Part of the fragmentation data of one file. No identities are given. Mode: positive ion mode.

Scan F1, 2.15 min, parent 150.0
58.0 [1]
71.0 [1]
95.0 [1]
96.0 [1]
105.0 [1]
107.0 [1]
115.0 [2]
118.9 [1]
121.0 [1]
133.0 [1]
135.0 [1]
150.0 [100]
